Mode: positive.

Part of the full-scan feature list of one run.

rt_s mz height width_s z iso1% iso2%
127 282.907 3.0e3 5 - - -
127 295.524 2.6e3 2 - - -
128 334.112 9.0e3 2 1 20 -
128 239.966 6.6e3 10 - - -
128 180.087 4.4e3 2 - - -
128 218.977 2.9e3 5 - - -
128 252.071 4.8e3 2 - - -
128 310.175 3.6e3 2 1 21 -
129 300.690 3.3e3 2 - - -
129 425.680 2.8e3 2 - - -
129 424.195 1.3e4 2 2 42 -
129 413.201 2.9e3 2 2 50 -
129 402.212 2.9e3 1 - - -
129 247.128 1.9e4 3 1 12 -
129 118.123 7.0e3 22 - - -
129 450.263 6.1e3 2 2 49 -
129 70.013 6.0e3 121 - - -
129 201.124 3.7e3 3 - - -
129 495.058 3.3e3 2 - - -
129 229.121 3.1e3 2 - - -
129 533.255 2.6e3 2 - - -
130 404.222 2.6e3 2 - - -
130 272.936 6.7e3 6 - - -
130 431.863 6.0e3 2 - - -
130 624.811 2.9e3 3 - - -
130 263.928 2.7e3 20 - - -
130 431.534 9.9e3 2 - - -
130 635.802 5.8e3 2 2 57 -
131 326.170 4.2e3 2 - - -
131 236.992 3.2e3 4 - - -
131 202.014 7.2e3 109 - - -
131 612.818 3.5e3 2 2 69 -
132 408.882 1.2e4 2 3 67 -
132 218.151 5.7e3 83 - - -
132 343.128 3.6e3 2 2 31 -
132 349.146 3.1e3 3 - - -
132 207.111 1.6e4 2 1 12 -
132 279.092 6.1e3 7 - - -
132 185.126 4.4e3 1 - - -
132 201.044 6.2e3 2 - - -
132 389.238 2.9e3 2 - - -
133 516.765 3.0e3 2 - - -
133 543.274 2.9e3 2 1 52 -
133 239.969 7.9e3 5 - - -
133 272.933 6.8e3 4 - - -
133 432.700 4.2e3 2 - - -
133 482.758 1.1e4 2 2 53 -
133 334.161 8.3e3 2 1 25 -
133 593.328 8.0e3 2 1 24 -
133 316.144 6.0e3 2 2 32 -
133 403.558 3.8e3 3 - - -
134 417.244 1.1e4 2 1 20 -
134 446.262 6.5e3 2 1 29 -
134 142.977 1.5e4 24 - - -
134 472.755 4.9e3 2 - - -
134 517.259 3.9e3 4 - - -
134 384.184 3.7e3 3 - - -
134 729.420 2.6e3 3 - - -
134 258.130 3.3e3 3 - - -
135 485.358 9.2e3 2 1 26 -
135 239.966 7.8e3 5 - - -
135 621.759 7.7e3 2 2 58 -
135 588.786 5.3e3 2 2 61 -
135 610.771 4.1e3 2 2 51 -
135 274.968 4.0e3 4 - - -
135 195.961 2.9e3 5 - - -
136 586.337 5.3e3 2 2 63 -
136 270.195 4.7e3 2 - - -
136 282.903 3.3e3 9 - - -
136 195.964 3.3e3 2 - - -
136 272.936 7.4e3 4 - - -
136 545.285 4.4e3 2 - - -
136 296.137 2.7e3 2 - - -
136 218.974 2.6e3 2 - - -
137 318.175 3.5e3 2 3 48 -
137 422.979 3.1e3 2 - - -
137 553.953 5.5e3 2 3 91 -
137 476.756 4.3e3 2 2 54 -
137 422.728 3.9e3 2 2 55 -
137 659.329 3.7e3 2 - - -
137 543.952 3.3e3 1 3 103 -
137 523.686 2.7e3 2 - - -
137 463.235 2.7e3 2 - - -
138 239.969 7.5e3 4 - - -
138 647.286 4.3e3 2 2 56 -
138 340.685 3.9e3 4 2 51 -
138 500.925 3.9e3 2 3 80 -
138 529.290 3.6e3 2 - - -
138 475.751 3.4e3 3 2 77 -
138 277.103 1.1e4 2 - - -
138 636.295 5.9e3 2 2 54 -
138 424.251 3.9e3 3 3 66 -
138 201.109 3.7e3 2 - - -
138 439.185 2.9e3 2 3 62 -
138 136.062 1.6e4 4 - - -
138 320.081 6.4e3 4 - - -
138 133.085 4.3e3 2 - - -
138 543.805 3.6e3 3 - - -
138 353.219 3.5e3 4 1 37 -
138 571.055 3.4e3 2 2 46 -
138 392.703 3.2e3 2 - - -
138 588.815 3.0e3 2 - - -
138 360.019 2.8e3 4 - - -
138 477.255 2.7e3 2 - - -
138 561.818 5.0e3 2 - - -
138 544.057 4.2e3 3 - - -
138 561.567 3.9e3 2 2 71 -
138 457.906 3.2e3 2 3 73 -
139 375.187 8.5e3 2 1 19 -
139 230.138 5.1e3 3 - - -
139 551.559 3.4e3 3 - - -
139 571.309 3.0e3 3 - - -
139 236.992 2.9e3 2 - - -
139 394.223 2.9e3 2 - - -
139 241.999 2.6e3 5 - - -
139 569.069 6.2e3 2 2 81 -
139 569.316 6.1e3 3 - - -
139 758.424 2.9e3 2 3 125 -
139 551.313 2.9e3 2 2 65 -
139 393.968 2.9e3 3 - - -
140 275.111 1.6e4 2 - - -
140 346.222 1.2e4 2 1 19 -
140 401.249 3.9e3 4 3 61 -
140 447.991 3.8e3 2 2 50 -
140 589.298 3.5e3 3 2 66 -
140 597.315 2.7e3 2 - - -
140 229.155 5.9e3 2 - - -
140 348.176 5.5e3 3 - - -
140 188.318 1.9e4 2 - - -
140 132.081 1.8e4 2 - - -
140 227.081 1.4e4 3 - - -
140 130.066 1.2e4 2 1 14 -
140 142.065 1.1e4 2 - - -
140 306.039 9.5e3 2 - - -
140 243.044 9.3e3 2 - - -
140 373.002 9.0e3 2 1 14 -
140 302.081 7.4e3 2 - - -
140 145.084 7.0e3 2 - - -
140 447.135 6.9e3 2 - - -
140 586.297 6.6e3 2 2 45 -
140 586.546 6.0e3 2 - - -
140 586.047 4.1e3 2 1 33 -
140 341.011 3.8e3 3 - - -
140 435.236 3.5e3 2 - - -
140 375.036 2.9e3 3 - - -
140 498.464 2.8e3 3 - - -
140 548.939 2.7e3 2 3 137 -
141 117.059 1.8e4 2 - - -
141 115.055 1.6e4 2 1 15 -
141 622.326 1.5e4 3 - - -
141 622.076 1.2e4 3 2 95 -
141 284.071 7.5e3 2 - - -
141 498.064 6.8e3 3 - - -
141 497.863 6.0e3 2 - - -
141 622.827 5.5e3 3 - - -
141 160.076 5.2e3 2 - - -
141 498.263 5.1e3 3 - - -
141 796.294 4.4e3 2 - - -
141 631.813 4.2e3 3 - - -
141 193.522 3.6e3 2 - - -
141 341.016 3.4e3 2 - - -
141 311.032 3.1e3 2 - - -
141 631.564 3.0e3 2 - - -
141 829.093 2.8e3 3 3 110 -
141 249.062 2.8e3 2 - - -
141 91.055 2.6e3 3 - - -
141 416.250 7.0e3 2 2 42 -
141 279.092 5.9e3 3 - - -
141 548.774 3.9e3 2 2 94 -
141 590.563 3.1e3 2 - - -
141 414.907 2.7e3 3 3 86 -
142 590.314 6.0e3 3 - - -
142 366.185 6.0e3 2 3 56 -
142 500.919 4.1e3 2 3 88 -
142 566.686 3.2e3 2 - - -
142 567.088 3.1e3 2 - - -
142 654.339 2.7e3 3 - - -
142 708.356 6.0e3 3 - - -
142 566.888 4.3e3 2 - - -
142 708.111 3.7e3 3 2 121 -
142 640.084 3.6e3 2 - - -
142 639.835 3.6e3 3 2 88 -
142 439.241 3.4e3 2 3 68 -
142 386.629 1.5e4 2 2 36 -
142 405.603 3.3e3 2 2 44 -
142 456.516 2.8e3 2 2 62 -
142 456.768 2.8e3 2 2 48 -
142 543.318 2.7e3 3 - - -
143 734.300 1.9e4 2 1 31 -
143 139.018 1.4e4 131 - - -
143 297.169 8.5e3 3 1 14 -
143 633.336 5.4e3 3 3 102 -
143 218.977 2.8e3 13 - - -
143 441.331 9.9e3 2 1 23 -
143 221.169 5.7e3 3 - - -
143 633.330 5.2e3 3 3 106 -
143 114.091 2.9e3 3 - - -
143 484.739 2.8e3 3 2 60 -
143 379.630 2.7e3 2 - - -
143 360.853 2.7e3 2 - - -
143 718.376 2.7e3 2 - - -
143 281.113 7.6e3 3 - - -
143 475.252 6.8e3 2 2 64 -
143 475.503 6.3e3 2 - - -
143 282.903 3.3e3 3 - - -
143 258.130 3.2e3 13 - - -
143 195.961 2.7e3 13 - - -
143 534.289 1.0e4 2 3 89 -
143 400.971 6.1e3 2 2 42 -
143 401.222 4.6e3 2 - - -
143 435.235 3.9e3 3 - - -
143 682.040 3.6e3 2 3 116 -
143 230.889 3.0e3 64 - - -
143 658.836 2.6e3 5 - - -
144 271.916 3.5e3 8 - - -
144 509.607 3.3e3 2 3 79 -
144 435.488 3.2e3 3 - - -
144 437.260 7.6e3 2 2 47 -
144 692.042 4.7e3 2 3 117 -
144 118.123 6.4e3 51 - - -
144 565.041 2.7e3 3 2 59 -
144 360.681 2.7e3 2 - - -
145 590.302 5.8e3 3 1 27 -
145 590.052 4.0e3 3 2 82 -
145 561.284 3.7e3 3 2 63 -
145 261.143 1.9e4 2 - - -
145 130.017 2.9e3 5 - - -
145 442.557 4.9e3 2 3 68 -
145 390.185 4.7e3 2 - - -
146 718.305 8.6e3 3 1 34 -
146 547.621 8.1e3 2 3 75 -
146 378.631 7.0e3 2 - - -
146 572.284 4.2e3 2 3 63 -
146 676.332 3.2e3 2 - - -
146 431.203 3.2e3 1 2 51 -
146 429.473 2.7e3 2 - - -
146 321.129 1.4e4 2 1 13 9
146 300.202 1.2e4 2 - - -
146 667.078 1.0e4 2 - - -
146 534.065 8.8e3 2 - - -
146 666.829 7.4e3 2 2 96 -
146 475.917 6.4e3 2 3 84 -
146 505.277 5.2e3 3 3 79 -
147 533.865 1.1e4 2 - - -
147 686.316 8.2e3 2 - - -
147 533.662 7.9e3 2 - - -
147 667.579 3.9e3 3 - - -
147 176.554 3.4e3 264 - - -
147 529.789 7.0e3 2 2 71 -
147 362.635 4.9e3 2 2 37 -
147 282.903 3.4e3 4 - - -
147 361.677 5.2e3 2 2 41 -
147 155.155 4.8e3 3 - - -
147 504.934 2.7e3 2 - - -
148 316.212 9.8e3 2 1 18 -
148 301.119 9.3e3 4 - - -
148 552.304 3.5e3 3 3 94 -
148 449.260 2.9e3 3 2 56 -
148 319.137 1.2e4 2 1 15 -
148 272.933 8.0e3 5 - - -
148 434.875 4.7e3 2 3 50 -
148 651.805 3.9e3 2 2 62 -
148 405.213 3.7e3 3 - - -
148 415.209 3.4e3 3 3 65 -
148 145.001 3.3e3 8 - - -
148 236.999 2.9e3 3 - - -
148 173.929 2.7e3 33 - - -
149 341.118 8.4e3 2 - - -
149 547.948 7.6e3 3 3 81 -
149 506.520 6.8e3 2 - - -
149 506.267 6.6e3 2 2 64 -
149 491.755 3.2e3 3 2 64 -
149 687.321 3.2e3 5 2 62 -
149 436.198 2.8e3 3 - - -
149 405.421 2.7e3 2 - - -
149 470.722 9.6e3 2 2 58 -
149 279.092 6.7e3 14 - - -
149 458.555 4.8e3 4 3 84 -
149 461.248 3.3e3 3 3 69 -
149 326.800 3.3e3 2 - - -
149 489.694 2.7e3 2 - - -
149 384.772 1.1e4 2 2 44 -
149 477.562 6.0e3 2 3 66 -
149 424.897 5.6e3 2 3 66 -
150 174.022 6.7e3 2 - - -
150 520.240 6.4e3 3 3 76 -
150 505.264 3.2e3 3 3 73 -
150 779.855 2.7e3 2 2 91 -
150 760.882 5.8e3 3 2 75 -
150 761.378 5.7e3 2 - - -
150 462.723 3.2e3 2 - - -
150 274.965 4.2e3 16 - - -
150 268.660 4.1e3 2 - - -
150 282.907 3.5e3 2 - - -
150 222.150 3.1e3 2 - - -
151 458.226 4.4e3 2 - - -
151 344.182 4.2e3 2 - - -
151 438.915 3.0e3 2 - - -
151 188.921 1.1e4 1 - - -
151 280.098 9.4e3 1 - - -
151 120.081 6.7e3 2 - - -
151 445.235 6.4e3 1 - - -
151 100.112 6.1e3 1 - - -
151 585.373 1.3e4 2 1 30 -
151 236.992 3.0e3 4 - - -
152 220.023 4.0e3 21 - - -
152 271.916 3.3e3 6 - - -
152 293.188 3.0e3 2 - - -
152 534.253 3.2e3 3 2 49 -
152 616.314 3.1e3 3 - - -
152 765.369 1.5e4 2 2 82 -
152 523.233 1.2e4 2 3 86 -
152 392.679 8.8e3 2 2 43 -
152 392.928 6.3e3 2 - - -
152 295.128 6.2e3 2 1 16 -
152 616.512 3.6e3 2 - - -
152 517.909 2.6e3 3 3 106 -
153 397.208 4.3e3 2 3 44 -
153 535.882 3.0e3 2 3 88 -
153 130.160 1.4e4 2 1 9 -
153 588.524 4.6e3 2 2 83 -
153 588.776 4.6e3 2 2 46 -
153 820.901 2.9e3 2 2 89 -
153 533.533 2.9e3 2 - - -
153 195.961 2.7e3 58 - - -
154 365.156 1.6e4 2 1 22 -
154 651.956 3.0e3 2 3 75 -
154 629.979 2.9e3 3 3 112 -
154 145.005 2.9e3 4 - - -
154 637.306 7.6e3 3 3 94 -
154 644.633 5.8e3 3 3 86 -
154 147.092 4.8e3 3 - - -
154 552.256 3.2e3 2 - - -
155 547.760 5.5e3 2 2 65 -
155 358.198 1.1e4 2 - - -
155 272.936 8.2e3 2 - - -
155 472.289 7.0e3 3 2 55 -
155 527.039 3.1e3 2 2 67 -
156 719.358 5.4e3 3 - - -
156 460.240 3.8e3 2 - - -
156 246.170 9.3e3 2 - - -
156 718.928 8.7e3 3 - - -
156 363.163 7.9e3 2 - - -
156 629.318 7.5e3 2 - - -
156 583.278 6.8e3 2 2 58 -
156 838.579 6.6e3 3 3 78 -
156 629.190 6.1e3 3 - - -
156 718.787 6.0e3 3 - - -
156 385.143 5.7e3 2 - - -
156 838.414 5.4e3 2 3 119 -
156 629.443 4.8e3 3 - - -
156 629.063 4.4e3 2 2 75 -
156 459.987 3.3e3 3 2 59 -
156 236.999 3.2e3 3 - - -
156 559.394 2.8e3 2 - - -
156 218.974 2.7e3 6 - - -
156 494.276 2.6e3 2 - - -
156 719.072 8.5e3 2 - - -
156 719.215 6.7e3 3 - - -
156 627.993 5.1e3 2 - - -
156 627.830 4.6e3 2 3 85 -
156 753.193 3.2e3 2 - - -
156 718.641 3.0e3 2 - - -
156 628.333 2.7e3 2 - - -
156 621.949 2.7e3 3 - - -
156 838.248 2.7e3 2 1 72 -
156 770.567 2.0e4 2 3 108 -
156 993.503 1.7e4 2 1 12 -
156 771.067 1.5e4 3 - - -
156 621.572 1.5e4 3 - - -
156 710.505 1.4e4 2 - - -
156 578.302 1.3e4 2 - - -
156 578.430 1.3e4 2 - - -
156 993.904 1.3e4 3 - - -
156 661.204 1.1e4 2 - - -
156 679.068 1.1e4 2 - - -
156 578.178 9.9e3 2 - - -
156 924.676 9.6e3 2 - - -
156 924.879 9.4e3 2 - - -
156 660.488 9.4e3 2 1 33 -
156 792.074 9.1e3 2 - - -
156 770.396 8.5e3 2 1 60 -
156 578.552 8.4e3 2 - - -
156 994.103 8.0e3 3 - - -
156 834.244 7.1e3 3 3 114 -
156 924.478 7.0e3 3 1 28 -
156 661.346 6.7e3 2 - - -
156 621.070 6.2e3 3 - - -
156 925.076 5.4e3 3 - - -
156 782.411 5.1e3 3 3 114 -
156 993.103 4.8e3 3 - - -
156 715.500 4.7e3 3 - - -
156 671.208 4.6e3 2 - - -
156 679.496 4.4e3 3 - - -
156 777.058 4.2e3 3 3 83 -
156 950.488 3.9e3 2 - - -
156 529.028 3.8e3 3 - - -
156 578.048 3.8e3 3 - - -
156 594.435 3.8e3 3 - - -
156 925.278 3.8e3 2 - - -
